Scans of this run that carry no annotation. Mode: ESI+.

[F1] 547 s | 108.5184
above 25% of base peak | 87.0063; 93.0233; 97.0005
5-25% | 77.9979

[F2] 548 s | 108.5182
above 25% of base peak | 87.0028; 93.0213; 95.0076; 96.0100; 98.0129; 100.9454

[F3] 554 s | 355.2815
above 25% of base peak | 355.2782
5-25% | 115.0379; 133.9704; 149.1294; 191.1022; 198.0716; 199.9812; 208.8829; 278.9750; 290.9076; 295.8972; 322.6930; 326.9317; 331.3009

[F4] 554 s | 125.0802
above 25% of base peak | 116.9718; 125.0799
5-25% | 84.9576; 101.0676; 102.9710; 104.8794; 115.9654

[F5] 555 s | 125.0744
above 25% of base peak | 84.9614; 115.9652

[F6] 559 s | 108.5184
above 25% of base peak | 87.0055; 96.0096
5-25% | 98.0133; 99.0177

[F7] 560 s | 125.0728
above 25% of base peak | 78.0344; 84.0570; 84.9623; 104.9532; 107.0619; 113.0287; 116.9737; 125.0737
5-25% | 112.9424; 115.9636

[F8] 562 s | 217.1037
above 25% of base peak | 217.1032
5-25% | 80.9491; 131.0165; 133.9320; 151.9347; 174.9006; 174.9579; 178.9838; 192.9729; 194.9905; 198.1258

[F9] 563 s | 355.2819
above 25% of base peak | 355.2814
5-25% | 97.1009; 127.0729; 141.0294; 166.9720; 167.0118; 184.0715; 231.1434; 262.9213; 270.8965; 304.8330; 310.8463; 331.3046; 335.2594

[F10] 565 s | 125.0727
above 25% of base peak | 115.9671; 125.0709
5-25% | 78.0355; 102.9406; 116.9621

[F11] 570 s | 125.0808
above 25% of base peak | 115.9656; 116.9739
5-25% | 84.9633; 108.0472; 108.9631

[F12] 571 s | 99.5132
above 25% of base peak | 80.9774; 87.0056; 88.0054; 88.0257; 88.9894; 93.0927; 96.0109; 97.0113
5-25% | 92.0045

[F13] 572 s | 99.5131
above 25% of base peak | 79.0024; 87.0066; 88.0054; 96.0114; 97.0108; 97.0292; 97.9936
5-25% | 97.1178

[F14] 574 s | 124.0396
above 25% of base peak | 124.0388
5-25% | 113.9650

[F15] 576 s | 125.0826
above 25% of base peak | 84.0446; 84.9614; 115.9622; 116.9685; 120.0178
5-25% | 118.9638; 120.9772

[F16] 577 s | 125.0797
above 25% of base peak | 98.0207; 115.9676; 116.9717; 125.0816
5-25% | 78.0364; 81.9614; 83.0505; 102.9732; 115.0297

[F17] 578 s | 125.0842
above 25% of base peak | 97.0104; 107.0567; 115.9646; 116.9753; 118.9662; 125.0874
5-25% | 79.0215; 84.0486; 84.9631; 102.9578; 117.9365

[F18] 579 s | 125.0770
above 25% of base peak | 101.9470; 113.0180; 121.0028; 125.0742
5-25% | 84.9607; 85.0532; 115.9633; 116.9741

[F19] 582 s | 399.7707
above 25% of base peak | 331.2110; 339.2180
5-25% | 163.0130; 188.9740; 296.2723; 306.9111; 317.2112; 319.2028; 321.3895; 356.2370; 357.2297; 358.2182; 379.3113; 389.2642

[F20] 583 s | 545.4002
above 25% of base peak | 545.4015
5-25% | 158.0354; 257.9319; 325.0573; 332.8865; 355.0202; 400.2719; 434.8743; 437.0195; 448.4574; 501.8020; 524.6826; 541.3184; 541.8344

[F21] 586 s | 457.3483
above 25% of base peak | 457.3515
5-25% | 121.0998; 252.8931; 270.0466; 285.2388; 310.8783; 328.8761; 339.3328; 342.1307; 405.2234; 412.7453; 428.2170; 430.7287; 442.0605

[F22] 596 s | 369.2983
above 25% of base peak | 369.3016
5-25% | 129.0542; 156.8943; 218.8634; 258.8838; 296.9538; 319.0435; 319.1802; 321.1996; 324.3238; 330.2638; 331.2142; 339.2531; 358.3098

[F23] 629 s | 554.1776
above 25% of base peak | 223.0638; 224.0652; 225.0434; 285.0155; 299.0613; 355.0717; 356.0672; 357.0641; 371.0999; 372.0992
5-25% | 207.0337; 281.0474; 286.0066; 373.0903

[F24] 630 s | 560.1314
above 25% of base peak | 560.1331
5-25% | 223.0597; 227.0439; 229.0402; 284.0740; 285.0277; 286.0103; 299.0822; 300.0731; 301.0622; 356.0628; 373.0972; 374.1019; 399.9706

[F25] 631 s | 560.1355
above 25% of base peak | 560.1328
5-25% | 223.0640; 224.0625; 226.0404; 289.0104; 301.0632; 326.1751; 337.2855; 358.0836; 374.0984; 471.1716; 488.2884; 510.5057; 537.4849

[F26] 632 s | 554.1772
above 25% of base peak | 207.0280; 223.0638; 225.0438; 297.0962; 299.0593; 371.1025
5-25% | 226.0439; 267.0038; 278.9727; 300.0367; 355.0694; 356.0782; 359.0223; 528.9987

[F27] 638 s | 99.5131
above 25% of base peak | 88.0053; 89.0002; 97.0102; 98.0014

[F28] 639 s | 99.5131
above 25% of base peak | 84.1072; 88.0061; 97.0101; 98.0075

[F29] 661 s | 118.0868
above 25% of base peak | 118.0874
5-25% | 101.0616

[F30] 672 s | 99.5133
above 25% of base peak | 88.0060; 89.0031; 97.0120; 97.9836
5-25% | 83.9963

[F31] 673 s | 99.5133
above 25% of base peak | 97.0088; 97.5093; 98.0080; 99.5137

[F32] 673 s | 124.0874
above 25% of base peak | 124.0876
below 5% | 116.9720

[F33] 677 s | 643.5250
above 25% of base peak | 643.5272
5-25% | 640.4376; 640.4590
below 5% | 133.0912; 226.1694; 267.0591; 313.2657; 317.0760; 418.7466; 640.0375; 640.0775; 640.5347; 641.4886; 641.5597

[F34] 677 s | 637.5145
above 25% of base peak | 637.5147
5-25% | 159.0093; 171.0686; 200.9884; 209.2077; 265.0695; 329.2191; 330.7508; 339.2819; 505.2812; 604.5363; 634.3840; 634.4415; 635.4458

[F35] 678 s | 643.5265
above 25% of base peak | 643.5282
below 5% | 85.1009; 269.2011; 339.2901; 573.3881; 586.2351; 622.5202; 640.4550; 640.5383; 641.1280; 641.2896; 641.3986; 641.5427; 641.5848

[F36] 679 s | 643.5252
above 25% of base peak | 643.5247
5-25% | 206.9955; 218.1605; 234.9780; 272.8070; 291.2403; 313.0078; 327.9477; 440.9073; 467.2370; 478.3438; 588.0748; 640.4587; 640.5262

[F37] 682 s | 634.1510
above 25% of base peak | 634.1490
5-25% | 225.0536; 227.0411; 298.0857; 299.0617; 301.0553; 355.0695; 357.0695; 358.0602; 372.1045; 373.1121; 374.1039; 449.1230; 535.3246

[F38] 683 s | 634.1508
above 25% of base peak | 634.1510
5-25% | 75.0466; 209.0164; 223.0648; 225.0628; 287.0017; 299.0615; 356.0649; 357.0749; 358.0663; 371.0949; 373.0978; 374.1067; 375.0964

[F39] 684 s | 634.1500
above 25% of base peak | 634.1518
5-25% | 207.0290; 226.0518; 299.0735; 300.0662; 301.0576; 356.0692; 357.0674; 358.0677; 362.0331; 372.1025; 373.0964; 374.1038
below 5% | 287.0101

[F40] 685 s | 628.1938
above 25% of base peak | 223.0632; 299.0642; 355.0714; 371.1016; 372.0997; 445.1215
5-25% | 225.0452; 281.0526; 285.0035; 297.0822; 300.0679; 356.0682; 357.0710; 373.1012

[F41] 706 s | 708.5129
above 25% of base peak | 184.0778; 185.0737; 285.2426; 439.1993; 440.2102; 495.2652; 551.3243; 607.3948; 608.3976; 643.5176; 663.4511; 664.4582; 706.5847; 708.5063

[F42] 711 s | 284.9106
above 25% of base peak | 261.8940
5-25% | 126.9659; 138.0541; 187.0126; 208.8976; 210.8877; 212.8794; 222.8620; 244.8866; 253.8987; 262.8257; 281.8988; 283.1628; 283.2797

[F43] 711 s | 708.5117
above 25% of base peak | 184.0761; 383.1411; 439.2002; 495.2647; 551.3294; 607.3907; 663.4550; 664.4669; 708.5093
5-25% | 313.2731; 440.2199; 496.2712; 552.3249; 705.5496

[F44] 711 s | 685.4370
above 25% of base peak | 685.4367
5-25% | 99.1159; 253.0710; 369.3388; 446.1184; 547.5434; 683.5627
below 5% | 169.0314; 184.0707; 282.2817; 351.2714; 510.7831; 589.6306; 682.9039

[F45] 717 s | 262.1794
above 25% of base peak | 92.9829; 119.0582; 195.0652; 204.1102; 205.0744; 223.0942; 230.8693; 232.8618; 237.9953; 245.1506; 246.0526; 255.9067; 258.8852; 260.2162

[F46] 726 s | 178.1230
above 25% of base peak | 178.1250
5-25% | 119.0468; 153.9355
below 5% | 135.9192

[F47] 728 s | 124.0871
above 25% of base peak | 124.0876
below 5% | 83.0602

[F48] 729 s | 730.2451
above 25% of base peak | 184.0728
5-25% | 124.9990; 185.0776; 355.0680; 389.1264; 589.5515; 686.4422; 727.4835; 727.9744; 728.4762; 730.2419
below 5% | 275.1389; 542.7467; 727.0244

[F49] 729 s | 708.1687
above 25% of base peak | 708.1677
5-25% | 167.0569; 223.0629; 224.0600; 225.0610; 226.0415; 300.0614; 301.0555; 356.0677; 357.0694; 371.0977; 373.0998; 374.0988; 447.1148

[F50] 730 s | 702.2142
above 25% of base peak | 223.0625; 285.0114; 299.0601; 355.0695; 356.0690; 371.1003; 372.1052; 429.0881; 445.1180
5-25% | 225.0437; 281.0522; 297.0820; 300.0626; 446.1161

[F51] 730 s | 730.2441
above 25% of base peak | 184.0731; 727.4725; 727.9798
5-25% | 124.9999; 185.0747; 686.4410; 728.4755; 730.2404
below 5% | 727.3497

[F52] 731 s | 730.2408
above 25% of base peak | 184.0734; 727.4724; 727.9765
5-25% | 297.0854; 685.4244; 686.4489; 704.4777; 728.4744; 730.2353
below 5% | 125.0008; 309.1278

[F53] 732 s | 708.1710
above 25% of base peak | 285.2503; 607.3888; 708.1768
5-25% | 91.0550; 160.0694; 184.0742; 282.8138; 357.0597; 358.0545; 447.1152; 551.3276; 644.5242; 663.4609; 706.4955

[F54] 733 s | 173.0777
above 25% of base peak | 173.0764
5-25% | 130.0594; 130.0845; 131.0633

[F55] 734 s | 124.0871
above 25% of base peak | 124.0875
below 5% | 97.0752

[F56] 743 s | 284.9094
above 25% of base peak | 243.8843; 259.8945; 261.8946; 262.8941; 279.9072; 281.8956
5-25% | 80.9475; 90.9751; 203.0392; 210.8834; 238.8777; 242.2901; 258.8988; 283.2126

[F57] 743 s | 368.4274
above 25% of base peak | 368.4320
5-25% | 125.1013; 158.9663; 159.1172; 162.9082; 178.9200; 184.8807; 215.1849; 278.1599; 284.2904; 349.2235; 355.0789; 366.0975; 366.3633

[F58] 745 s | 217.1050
above 25% of base peak | 217.1037
5-25% | 82.0366; 118.0864; 133.9300; 135.9245; 150.9298; 151.9411; 194.9586; 199.9902; 202.9656

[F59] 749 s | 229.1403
above 25% of base peak | 229.1409
5-25% | 80.9509; 91.9822; 107.0594; 117.9799; 149.0772; 150.9314; 153.1375; 158.9666; 163.9591; 169.0797; 184.8877; 189.1060; 190.0938

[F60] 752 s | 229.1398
above 25% of base peak | 229.1398
5-25% | 126.9720; 160.0338; 170.9658; 184.8916; 185.0421; 186.1289; 186.9763; 188.9791; 189.1031
below 5% | 104.9542; 141.1579; 142.9890; 188.0002

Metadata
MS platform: maXis
Run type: blank
Project: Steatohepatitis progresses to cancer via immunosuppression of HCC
